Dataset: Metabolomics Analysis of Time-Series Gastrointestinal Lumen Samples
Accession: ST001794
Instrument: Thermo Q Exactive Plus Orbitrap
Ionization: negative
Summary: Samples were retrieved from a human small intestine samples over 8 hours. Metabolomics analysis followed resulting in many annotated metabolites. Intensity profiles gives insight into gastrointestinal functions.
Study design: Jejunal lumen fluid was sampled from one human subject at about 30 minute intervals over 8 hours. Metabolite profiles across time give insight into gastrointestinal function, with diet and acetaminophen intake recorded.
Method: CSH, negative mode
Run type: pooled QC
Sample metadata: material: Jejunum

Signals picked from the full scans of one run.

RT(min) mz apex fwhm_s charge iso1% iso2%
9.42 344.978 1.8e5 4 - - -
9.43 212.134 6.2e5 4 - - -
9.43 135.034 2.0e5 4 - - -
9.43 619.460 1.9e5 3 - - -
9.43 383.173 1.3e5 7 - - -
9.44 143.106 4.6e5 18 - - -
9.44 140.984 2.9e5 6 - - -
9.44 141.022 1.9e5 6 - - -
9.44 439.282 1.8e5 5 - - -
9.44 280.978 1.7e5 4 - - -
9.44 262.926 1.3e5 5 - - -
9.45 211.226 2.3e5 2 - - -
9.45 795.594 1.6e5 3 - - -
9.45 214.065 1.6e5 5 - - -
9.45 747.608 2.2e5 4 - - -
9.45 508.348 1.6e5 3 - - -
9.46 278.938 1.3e5 3 - - -
9.47 137.026 3.3e5 7 - - -
9.48 217.038 1.6e5 10 - - -
9.48 500.915 1.4e5 9 - - -
9.48 522.951 1.3e5 7 - - -
9.48 316.977 1.1e5 4 - - -
9.48 310.901 1.7e5 8 - - -
9.49 359.153 1.6e5 3 - - -
9.49 370.868 1.3e5 15 - - -
9.50 440.948 2.2e5 10 - - -
9.50 256.956 1.3e5 6 - - -
9.51 212.926 2.9e5 3 - - -
9.51 211.226 2.7e5 3 - - -
9.51 138.018 1.2e5 17 - - -
9.51 155.945 1.8e5 7 - - -
9.51 483.327 1.6e5 3 - - -
9.52 171.138 1.7e5 4 - - -
9.54 232.978 1.5e5 4 - - -
9.54 212.014 9.1e5 2 1 9 5
9.54 212.049 2.1e5 9 - - -
9.56 370.243 1.4e5 4 - - -
9.56 522.999 1.2e5 8 - - -
9.57 418.912 2.1e5 4 - - -
9.57 141.009 2.0e5 8 - - -
9.57 284.267 1.9e5 5 - - -
9.57 176.948 1.4e5 3 - - -
9.57 141.022 2.2e5 7 - - -
9.57 224.022 1.7e5 4 - - -
9.57 213.021 1.6e5 17 - - -
9.57 212.106 1.4e5 5 - - -
9.57 445.353 1.2e5 3 - - -
9.59 137.026 2.8e5 10 - - -
9.59 240.944 1.6e5 3 - - -
9.59 482.332 1.3e5 8 - - -
9.60 135.034 2.1e5 11 - - -
9.61 140.983 1.7e5 2 - - -
9.61 274.181 1.2e5 9 - - -
9.62 217.038 1.9e5 2 - - -
9.62 316.984 1.4e5 7 - - -
9.62 279.232 1.7e5 4 - - -
9.63 362.981 1.5e5 5 - - -
9.63 300.911 1.4e5 4 - - -
9.64 141.009 2.2e5 3 - - -
9.64 394.287 1.8e5 7 - - -
9.64 398.986 1.7e5 5 - - -
9.65 413.002 1.8e5 3 - - -
9.65 188.970 1.6e5 5 - - -
9.66 140.985 2.7e5 13 - - -
9.66 286.911 1.7e5 2 - - -
9.67 139.005 3.7e5 3 - - -
9.68 821.641 1.2e5 6 - - -
9.69 212.134 8.5e5 4 - - -
9.69 212.055 3.4e5 11 - - -
9.69 141.022 2.1e5 8 - - -
9.69 292.010 1.2e5 4 - - -
9.69 143.070 1.2e5 5 - - -
9.69 140.985 2.7e5 2 - - -
9.69 220.019 1.2e5 12 - - -
9.69 332.269 1.2e5 8 - - -
9.71 135.034 1.9e5 5 - - -
9.71 218.962 1.2e5 8 - - -
9.72 482.985 1.3e5 4 - - -
9.74 141.019 5.5e5 3 - - -
9.74 470.267 1.2e5 18 - - -
9.74 135.034 2.2e5 5 - - -
9.74 500.915 1.4e5 3 - - -
9.74 497.001 1.2e5 11 - - -
9.75 508.935 1.7e5 4 - - -
9.76 344.929 2.4e5 48 - - -
9.76 137.026 2.1e5 4 - - -
9.76 234.920 1.8e5 17 - - -
9.76 121.028 1.6e5 2 - - -
9.76 128.003 1.4e5 3 - - -
9.76 142.019 1.1e6 3 - - -
9.76 352.928 1.4e5 15 - - -
9.76 129.054 1.3e5 5 - - -
9.76 523.000 1.3e5 6 - - -
9.77 274.971 1.3e5 9 - - -
9.78 508.881 1.4e5 4 - - -
9.79 140.984 3.0e5 12 - - -
9.79 233.923 1.9e5 2 - - -
9.80 797.594 1.2e5 5 - - -
9.81 212.133 1.1e6 4 - - -
9.81 141.048 2.1e5 6 - - -
9.81 494.920 1.4e5 10 - - -
9.81 347.010 1.3e5 3 - - -
9.82 135.034 2.5e5 3 - - -
9.82 213.020 1.6e5 12 - - -
9.84 394.262 1.6e5 3 - - -
9.84 316.977 1.2e5 5 - - -
9.85 416.975 1.2e5 4 - - -
9.87 139.006 4.4e5 13 - - -
9.87 805.622 1.5e5 3 - - -
9.87 159.977 1.4e5 3 - - -
9.87 819.638 3.6e5 24 1 78 44
9.88 292.010 1.6e5 6 - - -
9.89 141.019 4.8e5 3 - - -
9.89 212.099 1.9e5 6 - - -
9.89 300.009 1.7e5 2 - - -
9.90 212.021 9.1e5 3 - - -
9.90 370.243 1.4e5 3 - - -
9.91 146.964 1.2e5 4 - - -
9.92 316.984 1.6e5 4 - - -
9.92 370.868 1.4e5 6 - - -
9.92 434.980 1.3e5 3 - - -
9.92 705.552 1.2e5 4 - - -
9.93 141.048 1.8e5 6 - - -
9.94 173.956 2.5e5 51 - - -
9.94 412.917 1.5e5 3 - - -
9.95 212.927 3.0e5 4 - - -
9.95 211.226 2.5e5 3 - - -
9.96 231.978 1.3e5 3 - - -
9.96 215.081 1.1e5 17 - - -
9.99 212.134 7.7e5 4 - - -
9.99 212.103 1.6e5 7 - - -
9.99 135.034 2.3e5 6 - - -
9.99 383.173 1.8e5 2 - - -
9.99 277.028 1.3e5 3 - - -
10.01 212.055 4.0e5 33 - - -
10.01 141.009 2.5e5 10 - - -
10.01 777.591 1.4e5 3 - - -
10.01 212.096 2.3e5 16 - - -
10.01 322.947 1.8e5 5 - - -
10.01 156.942 1.7e5 4 - - -
10.01 128.003 1.5e5 3 - - -
10.02 500.915 1.4e5 3 - - -
10.03 352.977 1.6e5 4 - - -
10.04 398.985 2.0e5 4 - - -
10.04 176.948 1.5e5 2 - - -
10.04 196.024 1.4e5 3 - - -
10.04 262.975 1.3e5 9 - - -
10.05 135.034 2.2e5 3 - - -
10.06 214.079 9.6e5 410 - - -
10.06 619.460 1.7e5 4 - - -
10.07 300.009 1.6e5 6 - - -
10.07 137.026 2.9e5 8 - - -
10.07 211.227 2.4e5 3 - - -
10.07 214.065 1.6e5 4 - - -
10.07 138.018 1.1e5 6 - - -
10.09 194.988 1.7e5 5 - - -
10.09 412.917 1.4e5 5 - - -
10.10 234.920 2.1e5 6 - - -
10.10 141.022 2.1e5 2 - - -
10.10 450.314 1.9e5 4 - - -
10.10 777.590 1.4e5 4 - - -
10.10 434.980 1.3e5 4 - - -
10.10 212.134 7.4e5 2 - - -
10.10 141.048 1.4e5 4 - - -
10.10 129.054 1.1e5 3 - - -
10.11 143.990 1.3e5 4 - - -
10.11 394.287 1.3e5 7 - - -
10.12 374.013 1.8e5 4 - - -
10.12 292.891 2.4e5 18 - - -
10.12 316.977 1.7e5 4 - - -
10.13 141.045 3.0e5 17 - - -
10.13 135.034 2.5e5 6 - - -
10.13 213.133 1.5e5 13 - - -
10.13 300.911 1.4e5 5 - - -
10.14 141.009 2.7e5 10 - - -
10.15 213.022 1.6e5 3 - - -
10.16 141.047 3.1e5 5 - - -
10.18 507.374 2.9e5 23 - - -
10.18 445.220 2.2e5 3 - - -
10.18 213.134 1.7e5 9 - - -
10.18 211.226 2.9e5 3 - - -
10.18 212.926 2.7e5 3 - - -
10.19 156.980 1.7e5 7 - - -
10.19 933.725 1.5e5 2 - - -
10.19 508.984 1.3e5 6 - - -
10.20 891.678 2.2e5 7 - - -
10.20 212.047 1.5e5 2 - - -
10.20 445.353 1.5e5 8 - - -
10.20 494.920 1.4e5 6 - - -
10.21 135.034 2.7e5 4 - - -
10.21 271.940 1.3e5 4 - - -
10.22 212.020 9.8e5 1 - - -
10.23 819.638 2.5e5 7 - - -
10.23 226.090 1.8e5 6 - - -
10.23 212.135 4.1e5 4 - - -
10.23 140.984 3.4e5 2 - - -
10.24 137.026 2.2e5 5 - - -
10.24 126.091 2.1e5 5 - - -
10.24 290.175 1.3e5 3 - - -
10.25 482.984 1.6e5 6 - - -
